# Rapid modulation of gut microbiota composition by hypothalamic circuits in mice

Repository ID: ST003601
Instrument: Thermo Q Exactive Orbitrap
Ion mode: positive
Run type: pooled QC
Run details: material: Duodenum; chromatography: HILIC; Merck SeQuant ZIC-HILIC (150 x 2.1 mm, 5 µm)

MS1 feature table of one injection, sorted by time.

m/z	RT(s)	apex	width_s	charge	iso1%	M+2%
235.0745	158	5.6e4	26	-	-	-
573.3560	158	5.3e4	23	-	-	-
472.2758	158	4.8e4	59	-	-	-
215.1026	158	4.7e4	20	-	-	-
146.9802	161	1.1e6	49	-	-	-
411.2597	161	2.2e5	16	1	20	-
340.2590	161	1.9e5	13	-	-	-
139.0501	161	1.9e5	13	-	-	-
150.0773	161	1.6e5	16	-	-	-
282.0825	161	1.4e5	23	-	-	-
666.3844	161	1.4e5	23	-	-	-
540.5342	161	1.3e5	20	1	29	-
425.2755	161	7.0e4	16	-	-	-
348.1836	161	6.7e4	20	-	-	-
234.1334	161	5.8e4	13	-	-	-
488.2709	161	5.8e4	20	-	-	-
501.2903	161	5.4e4	23	-	-	-
433.2402	164	6.3e5	16	-	-	-
510.3282	164	5.6e5	26	1	26	-
513.2980	164	3.1e5	16	1	29	-
430.2944	164	2.1e5	16	-	-	-
367.1527	164	1.9e5	16	-	-	-
438.2693	164	1.7e5	13	-	-	-
746.5685	164	1.6e5	23	1	40	-
448.3055	164	1.6e5	13	-	-	-
494.3107	164	1.1e5	13	-	-	-
700.3689	164	8.8e4	20	-	-	-
628.4049	164	8.4e4	16	-	-	-
294.0823	164	8.3e4	13	-	-	-
529.3289	164	7.7e4	13	-	-	-
360.1757	164	7.1e4	13	-	-	-
416.2133	168	1.6e6	16	1	20	-
130.1589	168	1.5e6	36	-	-	-
331.2045	168	1.4e6	20	1	17	-
130.0498	168	1.2e6	13	1	6	12
294.2059	168	6.6e5	16	-	-	-
300.1914	168	3.6e5	20	-	-	-
498.3247	168	3.3e5	20	1	29	-
316.1862	168	2.9e5	20	-	-	-
447.2594	168	2.8e5	13	-	-	-
245.0951	168	2.6e5	13	-	-	-
718.5371	168	2.0e5	20	1	51	-
346.1963	168	1.6e5	29	-	-	-
350.1704	168	1.5e5	13	-	-	-
212.0915	168	1.4e5	23	-	-	-
171.0762	168	1.3e5	13	-	-	-
335.2116	168	1.3e5	13	-	-	-
388.2072	168	1.2e5	16	-	-	-
84.0443	168	9.2e4	118	-	-	-
144.1380	168	8.3e4	20	-	-	-
171.1124	168	8.2e4	13	-	-	-
380.1918	168	6.7e4	16	-	-	-
494.2567	168	4.8e4	26	-	-	-
615.4526	168	4.7e4	13	-	-	-
443.2494	168	4.6e4	46	-	-	-
325.2115	171	1.6e6	13	1	18	-
162.0512	171	1.5e6	13	-	-	-
184.0602	171	9.8e5	20	1	8	-
100.0756	171	9.4e5	26	-	-	-
114.0371	171	7.6e5	13	-	-	-
659.3388	171	7.3e5	13	1	42	-
229.1180	171	6.9e5	23	1	10	-
162.1124	171	4.1e5	16	-	-	-
201.1231	171	3.4e5	13	-	-	-
428.2497	171	3.4e5	23	1	18	-
627.3675	171	3.2e5	16	1	43	-
99.0262	171	2.3e5	13	-	-	-
189.1233	171	2.1e5	13	-	-	-
175.1072	171	1.7e5	10	-	-	-
518.2811	171	1.6e5	13	-	-	-
378.1680	171	1.5e5	13	-	-	-
75.0132	171	1.1e5	13	-	-	-
415.2178	171	1.0e5	20	-	-	-
462.2326	171	9.0e4	23	-	-	-
70.0285	171	8.6e4	13	-	-	-
273.1441	171	7.8e4	33	-	-	-
96.0573	171	6.9e4	49	-	-	-
474.2552	171	6.1e4	23	-	-	-
159.1240	171	5.1e4	180	-	-	-
290.1164	174	1.1e6	13	1	11	-
168.0610	174	6.7e5	13	-	-	-
116.0527	174	6.3e5	13	-	-	-
167.0685	174	5.5e5	13	-	-	-
661.3547	174	5.5e5	13	1	42	-
165.0619	174	5.0e5	13	-	-	-
163.0558	174	4.9e5	20	-	-	-
327.1004	174	3.7e5	29	-	-	-
326.1341	174	3.7e5	13	-	-	-
122.0269	174	2.8e5	16	-	-	-
203.1024	174	2.5e5	13	-	-	-
347.1378	174	1.8e5	13	-	-	-
167.0645	174	1.5e5	13	-	-	-
148.0413	174	1.5e5	13	-	-	-
382.4399	174	1.3e5	13	-	-	-
86.9895	174	1.2e5	13	-	-	-
403.1997	174	8.9e4	20	-	-	-
75.0998	174	7.1e4	252	-	-	-
108.0807	174	5.1e4	39	-	-	-
107.0603	174	4.6e4	82	-	-	-
482.2934	177	1.2e6	23	1	25	-
675.3336	177	5.6e5	16	1	39	-
210.1486	177	4.7e5	16	-	-	-
371.1918	177	3.3e5	13	-	-	-
203.0846	177	2.4e5	16	-	-	-
504.2784	177	9.6e4	13	-	-	-
243.1336	177	8.5e4	29	-	-	-
109.0716	177	5.8e4	91	-	-	-
233.1129	181	9.3e5	13	-	-	-
272.1601	181	6.8e5	13	-	-	-
84.0573	181	6.1e5	33	-	-	-
208.0602	181	5.3e5	10	-	-	-
215.1024	181	5.1e5	13	-	-	-
120.0654	181	4.2e5	13	-	-	-
343.1969	181	3.4e5	23	-	-	-
67.0418	181	3.3e5	49	-	-	-
138.0661	181	1.5e5	10	-	-	-
317.1888	181	1.4e5	19	-	-	-
198.0759	181	1.1e5	29	-	-	-
60.0446	184	4.5e5	26	-	-	-
375.1293	184	1.8e5	13	-	-	-
126.0548	184	1.6e5	16	-	-	-
444.2443	184	1.5e5	13	-	-	-
76.0736	187	1.2e6	13	-	-	-
83.0629	187	7.7e5	19	1	11	-
134.0954	187	7.6e5	13	-	-	-
318.3152	187	5.6e5	13	-	-	-
83.0812	187	5.3e5	13	-	-	-
102.0913	187	4.6e5	55	-	-	-
137.0457	187	4.5e5	13	-	-	-
76.3244	187	3.2e5	13	-	-	-
83.0399	187	2.6e5	46	-	-	-
110.0200	187	2.0e5	16	-	-	-
182.9851	187	1.2e5	59	-	-	-
114.1265	187	1.1e5	13	-	-	-
311.1963	187	7.6e4	13	-	-	-
290.2841	190	9.2e5	9	-	-	-
496.3086	190	5.7e5	19	1	32	-
308.2209	190	1.6e5	9	-	-	-
81.0474	190	1.3e5	13	-	-	-
208.1542	190	1.1e5	49	-	-	-
212.1390	190	9.0e4	42	-	-	-
143.0814	190	8.0e4	19	-	-	-
80.0368	190	5.9e4	45	-	-	-
514.2829	193	1.7e6	22	1	29	6
496.2718	193	1.4e6	22	1	24	-
375.1868	193	9.9e5	13	-	-	-
371.2282	193	4.6e5	16	-	-	-
303.1696	193	4.6e5	10	-	-	-
288.1546	193	2.1e5	19	-	-	-
245.1126	193	1.2e5	13	-	-	-
157.0969	193	1.0e5	32	-	-	-
502.2692	193	9.8e4	36	-	-	-
194.1174	197	2.9e5	13	-	-	-
416.2273	197	2.7e5	16	-	-	-
304.1497	197	2.7e5	19	1	12	-
152.0704	197	1.1e5	16	-	-	-
252.1588	197	7.4e4	13	-	-	-
560.3360	200	3.4e5	13	-	-	-
103.0632	200	3.2e5	13	-	-	-
527.3685	200	1.0e5	16	-	-	-
240.0686	200	9.5e4	16	-	-	-
478.2613	200	5.6e4	29	-	-	-
515.3145	203	1.7e6	16	1	27	-
170.1174	203	1.6e6	20	1	8	-
529.2942	203	3.1e5	16	1	44	-
480.2771	203	2.2e5	16	-	-	-
102.0625	203	2.1e5	13	-	-	-
510.3434	203	1.2e5	13	-	-	-
442.3671	203	1.1e5	16	-	-	-
463.2210	203	9.3e4	16	-	-	-
500.3567	203	6.2e4	20	-	-	-
130.1589	206	1.6e6	33	-	-	-
320.1269	206	7.1e5	13	-	-	-
370.3675	206	4.9e5	16	-	-	-
224.0834	206	4.7e5	13	-	-	-
357.2127	206	3.6e5	16	1	22	-
498.2897	206	2.1e5	20	-	-	-
210.1487	206	1.7e5	13	-	-	-
428.3515	206	1.3e5	16	-	-	-
698.3536	206	1.3e5	29	1	41	-
401.2027	206	1.1e5	20	-	-	-
256.2994	206	8.7e4	16	-	-	-
147.0763	206	8.7e4	13	-	-	-
361.1534	206	8.1e4	13	-	-	-
517.2910	206	5.2e4	26	-	-	-
368.3518	210	1.2e6	16	1	26	-
240.0356	210	1.1e6	17	1	5	8
190.0709	210	1.0e6	13	-	-	-
486.2329	210	6.2e5	13	1	26	-
151.0614	210	5.8e5	13	-	-	-
283.1032	210	5.3e5	13	-	-	-
232.1806	210	4.4e5	20	-	-	-
130.0498	210	3.2e5	17	-	-	-
168.0654	210	2.5e5	43	-	-	-
176.0375	210	2.4e5	17	-	-	-
714.5058	210	1.9e5	26	1	37	30
397.2439	210	1.9e5	16	-	-	-
364.1862	210	1.8e5	13	-	-	-
134.0269	210	1.7e5	17	-	-	-
208.0638	210	1.5e5	13	-	-	-
83.0566	210	1.1e5	13	-	-	-
207.1855	210	1.0e5	20	-	-	-
113.0708	210	9.9e4	16	-	-	-
227.1023	210	9.9e4	46	-	-	-
387.1691	210	9.6e4	13	-	-	-
382.3307	210	8.0e4	13	-	-	-
471.3059	210	7.3e4	30	-	-	-
431.2495	210	6.1e4	13	-	-	-
239.1132	210	6.1e4	13	-	-	-
403.2183	210	5.7e4	17	-	-	-
348.3253	210	5.5e4	20	-	-	-
427.2546	210	5.4e4	36	-	-	-
158.0964	210	5.4e4	56	-	-	-
95.0572	210	4.9e4	72	-	-	-
180.1381	213	5.5e5	17	1	12	-
84.0573	213	5.1e5	17	-	-	-
272.1237	213	3.8e5	13	-	-	-
104.0528	213	3.3e5	20	-	-	-
320.2943	213	3.2e5	17	1	25	-
340.3206	213	2.6e5	13	-	-	-
256.2631	213	2.6e5	13	-	-	-
240.1591	213	2.2e5	13	-	-	-
126.0661	213	2.1e5	13	-	-	-
148.0603	213	1.9e5	13	-	-	-
364.3205	213	1.6e5	20	-	-	-
367.2375	213	1.2e5	20	-	-	-
413.2390	213	1.2e5	20	-	-	-
395.1666	213	1.2e5	13	-	-	-
742.5371	213	1.1e5	39	1	51	22
302.1706	213	9.4e4	23	-	-	-
656.3973	213	7.5e4	17	-	-	-
328.2478	213	7.2e4	13	-	-	-
244.1288	213	6.4e4	17	-	-	-
257.1492	213	6.2e4	17	-	-	-
166.1225	213	5.9e4	23	-	-	-
643.3648	213	5.5e4	13	-	-	-
345.1764	213	4.8e4	23	-	-	-
100.0756	216	1.1e6	49	-	-	-
454.2655	216	3.6e5	17	1	19	-
314.3048	216	2.0e5	13	-	-	-
228.1955	216	1.9e5	43	1	16	-
110.0200	216	1.8e5	69	-	-	-
83.0803	216	1.8e5	20	-	-	-
240.1227	216	1.7e5	13	-	-	-
486.2920	216	1.2e5	33	-	-	-
272.1128	216	9.3e4	17	-	-	-
399.2233	216	8.0e4	20	-	-	-
759.4340	216	7.3e4	17	-	-	-
588.2980	216	7.1e4	13	-	-	-
488.2165	216	7.0e4	13	-	-	-
150.0549	216	6.4e4	43	-	-	-
162.1276	216	6.1e4	13	-	-	-
276.1008	216	4.7e4	20	-	-	-
428.3883	220	1.6e6	13	1	28	-
353.0830	220	1.2e6	17	1	13	9
84.0807	220	1.1e6	62	-	-	-
228.2320	220	3.7e5	13	-	-	-
140.0705	220	3.4e5	17	-	-	-
343.1971	220	3.2e5	17	-	-	-
331.1607	220	1.7e5	20	-	-	-
393.1510	220	1.3e5	13	-	-	-
193.1698	220	9.1e4	23	-	-	-
240.1954	220	8.0e4	16	-	-	-
221.1105	223	1.2e6	13	-	-	-
152.0497	223	1.1e6	20	-	-	-
234.0792	223	7.4e5	16	-	-	-
426.3726	223	4.7e5	16	1	30	-
115.0502	223	4.7e5	13	-	-	-
257.1128	223	3.7e5	16	-	-	-
647.3384	223	3.7e5	23	1	34	6
154.1225	223	2.8e5	16	-	-	-
442.3675	223	2.0e5	13	-	-	-
632.3568	223	1.9e5	13	-	-	-
412.3570	223	1.6e5	20	1	25	-
387.2233	223	1.4e5	30	1	15	-
251.1057	223	1.2e5	13	-	-	-
424.3566	223	1.1e5	13	-	-	-
149.0422	223	9.7e4	13	-	-	-
144.1746	223	9.0e4	13	-	-	-
369.2144	223	7.5e4	20	-	-	-
512.2669	223	6.4e4	33	1	33	-
476.2172	223	6.3e4	10	-	-	-
227.1541	223	5.9e4	13	-	-	-
219.0973	223	5.6e4	13	-	-	-
186.1851	223	5.2e4	20	-	-	-
149.0400	223	4.9e4	13	-	-	-
154.0455	223	4.8e4	16	-	-	-
200.2372	226	1.7e6	13	1	12	-
125.0961	226	9.2e5	20	1	9	-
289.2270	226	3.2e5	16	-	-	-
415.2545	226	8.9e4	20	-	-	-
182.1903	229	1.3e6	13	-	-	-
306.1114	229	5.2e5	20	1	12	5
446.2241	229	4.5e5	16	1	24	-
286.1756	229	2.5e5	20	1	16	-
498.3243	229	1.5e5	16	-	-	-
316.1862	229	1.1e5	26	-	-	-
463.2522	229	7.0e4	20	-	-	-
95.0635	229	4.6e4	59	-	-	-
416.3883	233	6.3e5	13	1	32	-
326.2069	233	3.2e5	16	1	15	-
67.0418	233	2.7e5	33	-	-	-
690.5058	233	2.3e5	33	1	46	12
718.5374	233	1.8e5	39	1	43	-
402.1978	233	1.7e5	16	1	43	-
152.1069	233	1.2e5	29	-	-	-
81.0473	233	1.0e5	49	-	-	-
179.1541	233	9.3e4	20	-	-	-
440.2500	233	8.9e4	19	-	-	-
183.0764	233	8.6e4	16	-	-	-
442.2657	233	8.3e4	39	-	-	-
205.1697	233	8.1e4	16	-	-	-
419.2247	233	6.6e4	13	-	-	-
389.1849	233	6.5e4	13	-	-	-
517.2625	233	5.8e4	13	-	-	-
196.1332	233	5.6e4	39	-	-	-
172.2057	233	5.3e4	13	-	-	-
464.2820	236	9.9e5	46	1	26	-
482.2931	236	7.8e5	49	1	28	4
60.0447	236	4.0e5	29	-	-	-
220.1000	236	1.2e5	23	-	-	-
349.2480	236	1.2e5	16	-	-	-
442.2294	236	8.7e4	16	-	-	-
392.1732	236	8.0e4	13	-	-	-
335.2322	236	7.5e4	13	-	-	-
587.3394	236	7.0e4	13	-	-	-
316.1499	236	7.0e4	13	-	-	-
106.0525	236	6.8e4	39	-	-	-
372.3467	236	6.4e4	23	-	-	-
472.2759	236	6.3e4	13	-	-	-
350.1375	236	6.3e4	29	-	-	-
196.1080	236	5.7e4	13	-	-	-
176.1433	236	5.6e4	19	-	-	-
334.1754	236	5.5e4	13	-	-	-
181.0527	236	5.0e4	16	-	-	-
226.1224	239	1.6e6	10	-	-	-
100.0757	239	8.0e5	13	-	-	-
212.1181	239	3.6e5	10	-	-	-
102.0913	239	3.3e5	56	-	-	-
580.2427	239	1.7e5	23	1	34	-
155.1542	239	1.7e5	13	-	-	-
403.1642	239	1.3e5	19	-	-	-
269.1644	239	1.2e5	13	-	-	-
562.3189	239	1.1e5	16	-	-	-
414.2341	239	9.8e4	23	1	32	-
144.1382	239	9.8e4	13	-	-	-
211.1076	239	7.9e4	16	-	-	-
218.1650	239	7.5e4	13	-	-	-
371.1918	239	7.3e4	19	-	-	-
92.0024	239	7.0e4	13	-	-	-
129.3309	239	5.8e4	36	-	-	-
384.1858	239	5.0e4	16	-	-	-
222.1850	242	2.1e5	16	1	18	-
517.3618	242	1.6e5	29	-	-	-
545.2928	242	1.2e5	19	-	-	-
173.1324	246	6.6e5	13	-	-	-
82.0481	246	5.3e5	13	-	-	-
227.1388	246	4.1e5	20	1	11	-
122.0964	246	4.0e5	39	1	11	-
186.2215	246	1.9e5	23	-	-	-
502.2984	246	1.5e5	42	1	26	-
142.1590	246	1.4e5	10	-	-	-
165.1385	246	8.1e4	26	-	-	-
184.1120	246	7.5e4	16	-	-	-
601.3191	246	6.7e4	16	-	-	-
188.2008	249	4.3e5	10	-	-	-
162.1276	249	1.8e5	16	-	-	-
191.1543	249	1.4e5	13	-	-	-
194.1539	249	1.3e5	10	-	-	-
243.1489	249	8.9e4	13	-	-	-
126.0549	249	6.5e4	13	-	-	-
329.1814	249	6.5e4	16	-	-	-
312.1913	252	1.1e6	20	1	16	-
444.3832	252	7.2e5	16	1	36	-
414.3359	252	2.8e5	13	1	27	-
442.3675	252	1.6e5	19	1	34	-
104.0528	252	1.3e5	13	-	-	-
387.1870	252	8.3e4	20	-	-	-
240.1955	252	8.0e4	23	-	-	-
247.1286	252	7.2e4	20	-	-	-
229.1180	252	6.8e4	23	-	-	-
208.1694	252	6.5e4	13	-	-	-
204.1494	252	6.0e4	13	-	-	-
375.1870	255	1.3e5	20	-	-	-
215.1387	255	9.6e4	32	-	-	-
326.1091	255	8.6e4	16	-	-	-
332.2974	255	6.2e4	16	-	-	-
239.1387	255	5.0e4	16	-	-	-
430.3675	259	3.2e5	16	1	35	-
158.0997	259	2.1e5	13	-	-	-
284.2943	259	2.0e5	13	-	-	-
226.1434	259	1.4e5	16	-	-	-
196.1695	259	1.3e5	16	-	-	-
261.1077	259	1.1e5	16	-	-	-
163.1228	259	1.1e5	13	-	-	-
496.3265	259	1.1e5	20	1	36	-
503.3152	259	9.0e4	29	-	-	-
428.3513	259	6.9e4	32	-	-	-
513.3530	259	6.4e4	20	-	-	-
440.3517	259	5.5e4	10	-	-	-
